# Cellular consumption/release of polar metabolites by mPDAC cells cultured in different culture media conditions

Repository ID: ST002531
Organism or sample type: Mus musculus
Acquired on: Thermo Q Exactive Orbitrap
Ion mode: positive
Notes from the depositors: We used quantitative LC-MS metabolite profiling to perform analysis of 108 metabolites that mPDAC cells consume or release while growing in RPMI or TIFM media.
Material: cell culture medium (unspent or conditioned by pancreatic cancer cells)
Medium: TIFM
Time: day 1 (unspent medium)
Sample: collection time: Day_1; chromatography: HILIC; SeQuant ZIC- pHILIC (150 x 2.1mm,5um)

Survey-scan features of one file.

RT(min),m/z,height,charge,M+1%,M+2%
1.86,149.024,6.6e5,-,-,-
1.86,91.407,6.2e5,-,-,-
1.86,82.514,5.9e5,-,-,-
1.86,91.297,5.4e5,-,-,-
1.86,463.333,5.3e5,-,-,-
1.86,830.687,5.1e5,-,-,-
1.86,159.563,4.8e5,-,-,-
1.86,190.050,4.6e5,-,-,-
1.86,72.702,4.5e5,-,-,-
1.86,908.259,4.3e5,-,-,-
1.86,133.073,4.1e5,-,-,-
1.86,76.174,4.1e5,-,-,-
1.86,658.654,3.9e5,-,-,-
1.86,87.298,3.9e5,-,-,-
1.86,617.628,3.9e5,-,-,-
1.86,232.648,3.9e5,-,-,-
1.86,75.607,3.7e5,-,-,-
1.86,469.808,3.6e5,-,-,-
1.86,88.631,3.5e5,-,-,-
1.86,649.681,3.5e5,-,-,-
1.86,162.562,3.5e5,-,-,-
1.86,852.727,3.2e5,-,-,-
1.86,115.618,3.0e5,-,-,-
1.86,149.338,3.0e5,-,-,-
1.86,98.840,3.0e5,-,-,-
1.86,271.354,3.0e5,-,-,-
1.86,160.564,2.9e5,-,-,-
1.86,82.625,2.6e5,-,-,-
1.88,450.380,9.1e5,1,36,-
1.88,91.521,9.1e5,-,-,-
1.88,833.242,8.9e5,1,71,40
1.88,504.432,8.0e5,-,-,-
1.88,487.406,7.6e5,-,-,-
1.88,388.343,7.0e5,-,-,-
1.88,159.507,6.0e5,-,-,-
1.88,646.662,5.6e5,-,-,-
1.88,91.969,4.9e5,-,-,-
1.88,433.333,4.5e5,-,-,-
1.88,88.518,4.4e5,-,-,-
1.88,88.741,4.4e5,-,-,-
